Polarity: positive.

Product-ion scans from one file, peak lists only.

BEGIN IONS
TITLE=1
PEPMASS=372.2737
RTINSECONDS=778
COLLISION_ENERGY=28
73.047 525
74.046 103
74.050 57
86.096 26
87.055 33
89.059 39
91.057 41
133.085 30
137.096 76
158.092 31
197.128 71
208.169 55
215.138 34
227.102 34
254.174 110
266.998 26
267.997 42
268.978 60
269.977 103
282.050 29
285.009 193
286.008 378
292.226 26
294.242 184
326.268 28
355.069 34
356.069 729
372.273 999
END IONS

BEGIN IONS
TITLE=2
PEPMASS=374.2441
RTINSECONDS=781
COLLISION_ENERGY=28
73.047 494
129.102 728
158.060 788
197.128 999
258.148 488
303.206 790
340.034 631
358.065 554
END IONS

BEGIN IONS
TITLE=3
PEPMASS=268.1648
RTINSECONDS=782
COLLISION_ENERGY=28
45.033 13
60.044 20
67.054 17
89.060 21
91.054 13
95.085 51
98.060 13
109.101 17
117.070 17
117.091 17
134.096 52
136.061 40
136.112 31
142.175 39
145.065 11
153.138 56
162.091 14
163.075 29
179.117 22
180.138 170
196.144 77
197.128 71
209.061 15
223.143 14
224.139 11
225.159 42
240.170 60
268.165 999
END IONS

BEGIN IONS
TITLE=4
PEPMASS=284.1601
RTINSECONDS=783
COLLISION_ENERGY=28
60.044 879
73.065 134
74.096 240
89.059 330
91.054 185
99.055 111
109.101 120
111.055 114
117.091 314
119.049 957
133.085 173
136.061 137
141.070 103
142.175 118
169.100 126
179.085 115
179.117 89
195.112 151
197.096 186
197.128 202
225.090 999
238.154 192
242.117 477
242.149 564
255.133 167
256.165 145
267.179 388
284.159 536
END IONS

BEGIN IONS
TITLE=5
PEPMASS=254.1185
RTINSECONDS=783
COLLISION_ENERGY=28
81.070 41
99.055 185
109.101 44
111.055 82
121.084 35
164.107 62
165.102 43
165.110 210
169.133 94
177.076 42
179.117 88
181.133 352
194.128 38
195.086 125
197.128 160
207.112 671
208.108 89
208.116 56
209.092 39
211.115 66
222.097 107
225.123 295
226.118 73
236.139 241
237.108 46
240.107 60
245.113 550
254.118 999
END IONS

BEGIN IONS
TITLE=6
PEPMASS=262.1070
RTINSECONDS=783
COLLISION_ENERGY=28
60.044 60
74.096 186
75.100 114
99.055 189
103.050 228
125.060 106
143.070 75
169.085 58
169.133 102
179.117 97
181.133 88
193.053 68
197.128 172
207.112 929
208.116 92
209.092 71
209.119 250
225.123 475
226.126 66
227.022 48
227.128 451
229.001 46
235.075 75
238.074 66
245.113 49
245.139 57
253.102 57
262.107 999
END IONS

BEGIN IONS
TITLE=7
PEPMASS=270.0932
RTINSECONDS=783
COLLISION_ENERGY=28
81.070 42
95.085 53
99.055 220
109.101 83
110.104 73
111.055 47
153.102 54
154.105 79
155.081 388
156.085 457
169.133 129
179.117 106
181.133 109
182.136 61
197.128 267
206.136 51
207.112 999
208.116 62
208.152 62
209.136 86
224.147 168
225.123 582
234.131 524
242.157 113
242.186 61
252.142 705
254.047 56
270.093 55
END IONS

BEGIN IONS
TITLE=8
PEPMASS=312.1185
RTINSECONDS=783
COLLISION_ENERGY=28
58.065 999
73.028 128
97.039 112
98.060 444
98.072 109
99.055 180
109.101 241
111.055 600
112.063 528
137.071 215
141.066 215
142.176 135
149.132 118
151.086 157
153.102 122
165.110 108
193.097 270
195.112 276
195.137 162
197.128 499
210.099 162
211.107 164
215.138 335
238.154 498
256.165 286
266.149 331
267.133 131
284.160 232
END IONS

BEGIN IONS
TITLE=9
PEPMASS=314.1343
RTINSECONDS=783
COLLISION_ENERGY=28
93.033 172
98.060 130
99.055 999
111.055 210
112.063 254
120.044 223
138.055 439
139.086 453
153.102 141
166.049 322
167.033 303
167.117 133
168.125 169
169.097 154
177.102 184
184.060 164
194.117 366
195.112 330
196.120 154
205.097 859
222.044 130
223.107 643
226.016 152
227.011 137
240.122 128
268.050 234
273.053 123
296.123 220
END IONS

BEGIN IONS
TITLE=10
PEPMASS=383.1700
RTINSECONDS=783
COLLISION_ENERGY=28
99.055 21
181.133 22
197.128 43
207.112 186
225.123 104
262.107 999
281.080 363
282.084 25
299.091 26
END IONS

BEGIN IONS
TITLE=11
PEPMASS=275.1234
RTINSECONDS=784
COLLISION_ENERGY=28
56.049 92
67.054 140
69.070 70
70.065 176
79.054 81
81.070 109
84.081 77
85.076 73
95.085 100
99.055 999
109.076 80
109.101 169
111.055 94
122.096 93
139.086 188
150.091 91
152.107 533
155.081 97
165.102 249
167.118 91
177.102 107
179.118 139
193.097 77
195.112 206
197.128 358
213.123 78
241.118 98
257.113 131
END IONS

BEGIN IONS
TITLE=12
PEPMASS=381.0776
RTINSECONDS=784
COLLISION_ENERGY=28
73.028 639
149.096 452
197.128 999
215.138 906
253.154 285
283.113 283
287.097 369
297.052 741
363.227 642
END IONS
